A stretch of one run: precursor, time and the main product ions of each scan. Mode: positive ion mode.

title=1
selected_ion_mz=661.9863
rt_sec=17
mz	RelativeIntensity [%]
622.0286	100.0
260.0278	28.7
365.1077	17.0
349.9164	8.3
198.8665	7.8
302.8238	7.8
256.8211	7.6
470.7910	7.4
284.8872	6.9
590.7602	6.1
196.8640	5.8
244.8707	5.4
540.0165	5.3
280.8438	5.2

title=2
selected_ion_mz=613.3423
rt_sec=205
mz	RelativeIntensity [%]
613.3408	100.0
613.2212	1.3

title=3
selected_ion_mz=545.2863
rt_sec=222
mz	RelativeIntensity [%]
545.2864	100.0
542.2778	33.4
337.1076	32.3
542.7780	21.0
543.2820	12.4
338.1070	12.1
233.0808	10.9
285.0650	8.5
217.1044	6.4
133.0840	5.3
267.0531	5.2
437.2370	5.2
155.0685	4.6
277.1079	4.5
419.2332	4.4
481.2640	4.4

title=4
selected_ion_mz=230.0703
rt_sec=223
mz	RelativeIntensity [%]
105.0310	100.0
149.0590	71.5
215.0225	61.9
197.0126	36.9
179.0005	24.5
150.0632	11.8
160.9894	9.0
216.0271	8.0
77.0367	6.3
106.0354	6.1
95.0453	6.1
198.0152	4.5
145.0134	4.0
214.0651	3.9
163.0260	3.4
180.0052	2.9
213.0545	2.4

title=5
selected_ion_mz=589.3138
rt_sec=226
mz	RelativeIntensity [%]
589.3111	100.0
586.3047	43.4
586.8050	21.3
587.3036	11.5
349.1873	7.0
437.2342	6.3
133.0832	5.6
305.1553	4.7
173.0795	4.2
393.2136	3.8
587.8131	3.4
558.0190	2.9
564.2838	2.6
89.0570	2.3
564.7892	2.3
423.2151	2.1
438.2317	2.0

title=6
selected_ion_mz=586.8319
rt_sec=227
mz	RelativeIntensity [%]
89.0569	100.0
133.0834	71.1
305.1572	50.2
558.0131	44.7
481.2816	40.2
349.1860	37.4
393.2130	36.4
525.2947	35.0
243.1234	34.4
195.1187	30.6
481.2446	29.9
111.0411	29.5
437.2444	27.5
261.1207	27.1
287.1501	26.5

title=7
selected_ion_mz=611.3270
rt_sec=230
mz	RelativeIntensity [%]
611.3244	100.0
608.3143	31.6
608.8189	16.7
133.0837	8.4
609.3187	7.4
437.2336	5.3
481.2609	4.8
393.2100	4.7
243.1236	3.8
89.0595	3.5
261.1285	3.3
155.0694	2.4
393.1006	2.4
375.1947	2.0
177.1114	1.9

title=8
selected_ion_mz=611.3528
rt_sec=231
mz	RelativeIntensity [%]
133.0843	100.0
608.3223	85.1
89.0571	83.4
608.8188	48.5
177.1135	42.1
609.3209	29.7
87.0416	20.0
155.0680	19.7
481.2624	15.5
287.1518	14.8
111.0412	14.2
393.0963	13.4
239.1484	11.6
609.8282	11.6

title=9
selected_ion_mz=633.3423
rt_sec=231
mz	RelativeIntensity [%]
633.3382	100.0
630.3300	27.2
630.8304	20.9
631.3319	11.8
89.0567	3.6
133.0859	3.3
437.2399	2.8
481.2658	2.5
631.8279	2.4
177.1098	2.1
393.2153	2.0
305.1608	2.0
349.1870	1.9
261.1314	1.8
111.0405	1.8
525.2941	1.6
155.0679	1.4
622.0247	1.4

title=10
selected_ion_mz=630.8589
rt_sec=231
mz	RelativeIntensity [%]
133.0859	100.0
437.2391	73.7
393.2095	62.6
89.0564	46.9
177.1084	40.1
217.1015	34.4
481.2605	31.7
349.1918	26.8
261.1295	26.6
609.3232	24.1
622.0207	23.8
287.1495	23.3
125.0591	21.1
305.1576	20.6

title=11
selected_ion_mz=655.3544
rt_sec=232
mz	RelativeIntensity [%]
655.3494	100.0
652.3375	27.4
652.8457	20.6
653.3440	16.8
133.0844	13.0
89.0573	10.2
177.1091	4.8
652.2891	4.6
333.0655	4.5
393.2114	4.2
331.1776	3.9
349.1856	3.6
653.8048	3.6

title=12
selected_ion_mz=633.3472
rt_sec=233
mz	RelativeIntensity [%]
633.3391	100.0
630.3286	26.4
630.8306	23.2
133.0837	22.6
89.0564	14.2
631.3350	9.7
437.2347	9.1
525.2882	7.6
385.0468	7.4
333.0638	6.9
199.1010	6.5
155.0703	6.5
177.1167	6.3
243.1286	5.1
481.2689	4.8

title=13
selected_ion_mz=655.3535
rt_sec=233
mz	RelativeIntensity [%]
655.3508	100.0
652.3411	28.0
652.8431	25.7
653.3510	11.9
133.0848	8.5
89.0569	6.0
393.2149	4.8
481.2625	4.7
653.8476	4.7
305.1557	4.2
437.2379	3.2
349.1865	3.2
261.1284	2.9
199.0991	2.3
111.0386	2.2
525.2852	2.0
217.1032	2.0
385.0503	1.9
287.1501	1.8

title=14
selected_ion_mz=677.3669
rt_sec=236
mz	RelativeIntensity [%]
677.3642	100.0
674.3544	35.1
674.8588	22.1
675.3580	10.3
133.0837	8.7
437.2427	7.7
481.2630	6.4
89.0568	5.5
675.8470	3.8
305.1570	3.8
349.1910	3.5
177.1125	3.2
393.2079	2.3
261.1245	2.2
245.1399	2.0
569.3082	1.9
155.0695	1.9

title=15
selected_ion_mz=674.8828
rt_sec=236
mz	RelativeIntensity [%]
133.0859	100.0
177.1124	40.2
89.0571	31.2
437.2372	31.1
87.0430	28.7
155.0684	26.8
331.1789	23.8
305.1571	22.9
481.2553	20.9
111.0403	18.2
261.1318	17.6
438.2388	17.2
465.3552	17.2
137.0562	16.4
287.1481	15.8
393.2213	15.2

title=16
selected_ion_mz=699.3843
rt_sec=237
mz	RelativeIntensity [%]
699.3774	100.0
696.3677	27.7
696.8689	27.1
697.3715	9.8
133.0845	7.9
697.8695	7.0
177.1128	4.2
89.0582	3.8
393.2101	3.1
643.9962	2.8

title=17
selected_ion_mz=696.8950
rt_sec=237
mz	RelativeIntensity [%]
133.0842	100.0
481.2718	49.1
177.1123	45.9
89.0567	45.3
155.0691	42.0
437.2332	41.8
375.2043	41.2
87.0399	38.2
393.2134	37.1
525.2909	35.3
349.1812	27.9
113.0607	25.0

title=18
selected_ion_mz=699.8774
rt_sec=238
mz	RelativeIntensity [%]
699.8793	100.0
696.8685	35.4
696.3699	29.3
133.0829	17.8
697.3708	12.9
177.1116	10.1
437.2377	9.9
89.0558	6.8
349.1809	5.7
697.8629	5.3
644.0121	5.1
305.1600	4.5
481.2620	4.5
393.2142	4.3
243.1282	4.2

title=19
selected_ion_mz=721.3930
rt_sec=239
mz	RelativeIntensity [%]
721.3913	100.0
718.3831	30.0
718.8817	14.5
133.0826	10.6
719.3914	8.7
177.1121	7.6
525.2896	6.6
437.2326	6.1
89.0562	6.0
481.2592	5.4
622.0291	4.6
719.8832	4.1
375.1985	3.4

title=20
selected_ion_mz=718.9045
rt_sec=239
mz	RelativeIntensity [%]
133.0829	100.0
177.1121	83.7
622.0213	45.2
437.2408	38.9
89.0566	35.9
525.2958	31.1
419.2246	29.6

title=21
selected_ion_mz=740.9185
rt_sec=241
mz	RelativeIntensity [%]
177.1113	100.0
525.2814	89.8
481.2639	80.4
133.0860	74.6
437.2403	67.4
349.1944	60.9
305.1547	59.4
393.2087	59.4
89.0545	55.0

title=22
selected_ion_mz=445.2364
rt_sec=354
mz	RelativeIntensity [%]
405.2033	100.0
285.2434	56.9
439.1772	24.4
421.1681	20.8
308.9462	15.6
195.0041	12.2
364.9723	12.1
387.1919	11.4
406.2122	7.9
154.9415	7.5
326.9563	7.1
228.9810	7.0
422.1714	6.7
325.2393	6.4
286.2470	6.2
172.9544	6.1
440.1810	6.0
190.9643	5.5
246.9890	4.7
383.1516	4.5
270.9330	4.3
120.9651	3.7

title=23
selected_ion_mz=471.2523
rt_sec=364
mz	RelativeIntensity [%]
447.1834	100.0
431.2185	84.3
311.2601	45.4
448.1874	24.4
465.1929	14.6
228.9798	11.8
432.2225	11.4
195.0032	10.4
329.2018	9.3
413.2070	8.1
190.9628	8.0
210.9666	7.3
308.9470	7.3
429.1692	7.2
312.2636	6.6
311.1930	6.2
154.9408	6.1
351.2539	5.2
120.9654	5.0
172.9527	4.6
391.1577	4.6
246.9907	4.6

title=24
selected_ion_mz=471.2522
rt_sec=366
mz	RelativeIntensity [%]
447.1833	100.0
431.2192	94.0
311.2591	50.7
448.1860	22.4
465.1928	17.2
413.2075	12.2
228.9776	11.4
308.9472	11.0
432.2218	10.6
429.1723	9.8
195.0042	9.3
312.2597	8.6
364.9744	8.0
120.9638	7.1
351.2523	6.6
311.1919	6.4
391.1549	6.2
154.9409	6.1
190.9621	5.6
246.9887	5.1
329.2005	5.1
210.9679	4.7

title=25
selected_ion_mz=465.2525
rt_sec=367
mz	RelativeIntensity [%]
419.2192	100.0
447.1827	72.0
299.2592	55.9
420.2193	34.4
311.2596	26.8
453.1961	21.9
448.1862	16.5
435.1832	15.9
300.2696	14.6
308.9473	14.5
195.0031	14.5
228.9793	12.5
120.9644	12.0
190.9633	11.8
401.2097	11.6
462.2582	11.1
312.2617	8.9
339.2485	8.5
210.9681	8.1
246.9879	7.7
436.1883	7.7
364.9710	7.5

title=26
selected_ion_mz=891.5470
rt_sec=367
mz	RelativeIntensity [%]
452.2789	100.0
311.2602	75.2
440.2778	65.3
299.2590	60.3
453.2811	20.8
422.2687	18.8
434.2672	15.8
441.2822	15.6
216.0630	9.8
312.2635	9.1
391.2257	8.6
300.2591	8.1
442.2878	6.2
423.2751	6.0
280.2661	5.5
268.2670	5.0
435.2733	4.8
379.2253	4.4
454.2846	4.1
198.0529	2.4

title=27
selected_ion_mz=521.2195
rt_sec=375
mz	RelativeIntensity [%]
447.1847	100.0
429.1727	29.0
448.1860	22.3
228.9760	13.7
465.1954	11.7
521.2215	11.4
210.9691	11.4
391.1593	8.7
329.0796	7.9
172.9520	7.1
190.9632	6.6
311.1905	6.6
329.1993	6.6
154.9373	5.7
207.9987	5.4
466.1909	4.3
429.6756	4.3
136.9274	3.9
311.2585	3.9
320.0682	3.9
447.1277	3.6
246.9880	3.5

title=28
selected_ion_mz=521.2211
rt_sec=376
mz	RelativeIntensity [%]
447.1823	100.0
448.1868	25.5
228.9778	19.3
429.1723	18.8
521.2170	11.1
207.9979	8.8
465.1936	8.4
329.2030	7.6
172.9532	7.3
311.2584	6.5
311.1978	6.4
329.0759	6.4
430.1785	6.4
391.1529	6.0
246.9902	5.9
190.9628	5.2
154.9387	4.4
429.6712	4.4
313.2747	3.8
210.9709	3.6
466.2095	3.6

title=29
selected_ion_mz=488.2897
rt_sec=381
mz	RelativeIntensity [%]
488.2879	100.0
311.2597	53.4
445.2329	49.8
299.2575	33.2
313.2710	26.4
325.2760	26.4
446.2448	24.5
447.1814	24.0
210.9691	22.3

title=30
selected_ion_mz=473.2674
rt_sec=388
mz	RelativeIntensity [%]
433.2350	100.0
313.2755	66.9
449.1987	39.7
467.2105	35.0
308.9451	28.6
415.2225	12.4
314.2809	12.3
434.2364	11.9
364.9724	11.9
450.2025	10.2
326.9562	9.9
195.0024	9.9
228.9785	9.7
154.9410	8.4
468.2121	6.4
270.9269	6.2
246.9912	6.1
353.2648	5.9
120.9637	5.8
136.9310	5.6
172.9526	5.5
431.1887	5.2

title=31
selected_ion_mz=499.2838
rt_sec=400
mz	RelativeIntensity [%]
459.2499	100.0
313.2765	30.2
475.2146	26.1
339.2913	19.5
460.2538	10.0
195.0014	9.9
314.2758	9.5
476.2162	7.9
325.2748	7.9
308.9470	7.4
340.2986	6.8
441.2360	6.5
120.9654	6.3
457.2054	5.0
190.9625	4.1
326.2785	3.7
339.2354	3.6
109.0996	3.4

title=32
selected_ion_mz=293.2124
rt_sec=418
mz	RelativeIntensity [%]
151.1102	100.0
293.2111	58.5
135.0786	28.2
149.0955	14.8
123.0788	12.5
152.1134	12.3
109.1006	9.5
136.0857	8.6
275.2000	7.9
206.9933	7.8
121.0981	7.4
95.0802	6.5
164.9874	6.1
122.0701	5.7
145.1003	5.6
107.0819	5.5
109.0623	5.5
135.1146	5.1
119.0870	4.8
137.0902	4.6
139.1078	4.3
150.1000	4.1

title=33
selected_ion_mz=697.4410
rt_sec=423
mz	RelativeIntensity [%]
144.0640	100.0
370.2636	45.5
322.2383	40.5
585.4449	31.2
126.0516	26.2
352.2512	16.2
323.2453	13.5
371.2547	8.6
96.0415	8.1
586.4501	7.2
209.1886	5.3
311.2380	5.1
587.4525	4.9
310.2396	4.8
353.2563	4.6
304.2359	4.2
216.1924	4.1
312.2378	4.1
198.1822	3.9
568.4453	3.9
695.9199	3.8

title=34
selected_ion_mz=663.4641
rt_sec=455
mz	RelativeIntensity [%]
663.4653	100.0
622.0322	9.6
339.2918	3.6
247.2088	2.5
339.2562	2.5
155.0121	2.4
599.8796	2.3

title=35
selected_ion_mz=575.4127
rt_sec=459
mz	RelativeIntensity [%]
575.4156	100.0

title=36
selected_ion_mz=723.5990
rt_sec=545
mz	RelativeIntensity [%]
723.6000	100.0
579.5227	3.2
578.5173	2.3
580.5278	2.0

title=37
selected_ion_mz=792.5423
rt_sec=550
mz	RelativeIntensity [%]
366.3017	100.0
311.2600	73.0
364.2861	63.1
313.2762	53.0
367.3036	27.6
312.2602	21.1
774.5220	14.5
756.5126	12.6
384.3146	12.0
365.2893	11.7
382.2956	11.5
775.5300	11.1
346.2740	8.5
314.2806	7.9
757.5330	6.8
446.2700	5.9
315.2817	5.3

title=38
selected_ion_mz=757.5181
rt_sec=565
mz	RelativeIntensity [%]
757.5192	100.0
350.2734	22.4
311.2630	19.7
117.0879	9.4
452.2835	7.8
755.4569	7.6
352.2997	6.6
351.2788	6.0
186.1311	5.6

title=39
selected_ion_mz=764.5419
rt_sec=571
mz	RelativeIntensity [%]
354.2981	100.0
336.2896	45.3
313.2737	45.2
355.3066	24.7
764.5424	18.5
314.2815	18.0
372.3180	15.0
337.2961	13.2
98.0572	9.5
308.2973	8.3
353.2978	4.8

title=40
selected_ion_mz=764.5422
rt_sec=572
mz	RelativeIntensity [%]
354.3015	100.0
336.2907	42.9
313.2737	33.7
355.3038	23.2
337.2903	13.6
764.5460	13.5
372.3121	8.4
352.2913	6.7
308.2953	5.5
314.2747	5.0
356.3090	4.5
98.0565	4.1

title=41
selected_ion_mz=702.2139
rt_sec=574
mz	RelativeIntensity [%]
355.0735	100.0
299.0626	54.6
223.0651	46.6
285.0105	39.9
384.3302	38.4
359.0310	36.2
356.0737	34.2
563.5034	28.6
357.0713	28.0
371.1037	22.4
372.1045	15.1
167.0536	14.8
225.0491	14.2
429.0941	13.6
360.0313	12.4
300.0639	12.4
698.9461	12.0
401.3525	11.7
297.0789	11.4
281.0498	10.1
385.3344	9.5
373.0803	9.3

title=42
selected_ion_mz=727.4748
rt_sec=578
mz	RelativeIntensity [%]
727.4712	100.0
87.0430	10.2
704.4626	10.0
591.5340	9.5
589.5175	5.9
704.9789	5.5

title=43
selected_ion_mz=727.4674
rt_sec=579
mz	RelativeIntensity [%]
727.4728	100.0
591.5343	7.8
417.2496	5.6
475.2929	5.4
707.4608	5.2
533.3207	4.2
87.0418	4.2

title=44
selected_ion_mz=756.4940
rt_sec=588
mz	RelativeIntensity [%]
756.4896	100.0
350.2722	13.1
417.2465	6.4
475.2912	6.3
352.2811	5.3
592.3831	4.8
200.1175	4.6
754.5328	4.4

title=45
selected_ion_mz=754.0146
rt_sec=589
mz	RelativeIntensity [%]
157.1222	100.0
350.2734	91.4
417.2510	71.6
87.0394	69.3
359.2042	66.9
733.4915	63.8
475.2912	60.6
206.1388	59.9

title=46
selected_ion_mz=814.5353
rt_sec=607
mz	RelativeIntensity [%]
814.5366	100.0
533.3276	13.4
707.4498	10.5
87.0405	10.1
475.2884	8.8
649.4137	7.8
534.3320	6.8
791.5391	6.5
591.3719	5.9
200.1213	5.9
650.4293	5.3
359.2069	5.2
765.5031	5.0

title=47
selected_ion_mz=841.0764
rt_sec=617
mz	RelativeIntensity [%]
533.3312	100.0
87.0421	70.0
707.4403	69.5
417.2461	57.7
115.0716	54.1
157.1204	53.6
591.3789	51.4
515.3270	47.7
475.2904	46.4
708.4627	45.9
821.0462	45.0
649.4029	44.1
841.0695	43.6
200.1208	42.3
823.5503	40.0

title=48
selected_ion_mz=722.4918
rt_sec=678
mz	RelativeIntensity [%]
551.3313	100.0
607.3907	89.9
663.4536	69.6
495.2669	67.3
685.4374	48.0
608.3965	37.7
552.3330	37.5
664.4572	33.5
496.2717	21.4
686.4388	14.4
439.2054	9.3
609.3940	8.1
553.3360	7.6
665.4568	6.9
497.2712	3.9
440.2105	2.4

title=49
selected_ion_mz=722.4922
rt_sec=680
mz	RelativeIntensity [%]
607.3912	100.0
551.3289	97.3
663.4527	85.4
495.2668	75.5
685.4353	61.5
552.3317	43.0
664.4597	38.4
608.3955	36.1
439.2049	20.0
496.2723	17.9
686.4382	12.9
609.3976	10.7
665.4581	10.3
497.2727	5.4
552.2817	4.0
553.3339	4.0
663.3212	3.0
440.2117	2.5
383.1422	2.4
608.3043	2.3
133.9733	2.0

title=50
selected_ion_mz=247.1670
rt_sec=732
mz	RelativeIntensity [%]
124.0856	100.0
148.0848	29.0
165.1169	10.7
107.0577	7.4
125.0862	7.1
148.0629	4.1
187.0824	3.8
163.0952	3.4

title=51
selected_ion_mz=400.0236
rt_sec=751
mz	RelativeIntensity [%]
133.9714	100.0
115.9607	39.5
151.9827	22.2
131.9754	17.5
113.9641	15.9
289.9544	15.1
373.9781	15.1
117.9585	13.7
375.9712	12.6
393.9813	11.8
397.9757	10.4
316.9906	10.2
351.9690	10.0
135.9723	8.7
395.9802	8.4
247.9370	8.1
116.9669	7.5
248.9866	6.7
126.9698	6.6
90.9473	6.3
352.9537	6.3
331.9619	6.2

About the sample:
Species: Leptospira
Instrument: maXis
Method: C18 LC-MS/MS positive mode, maXis
Medium: medium with vitamin B12
Strain: V10
Dataset: Leptospira-media-test
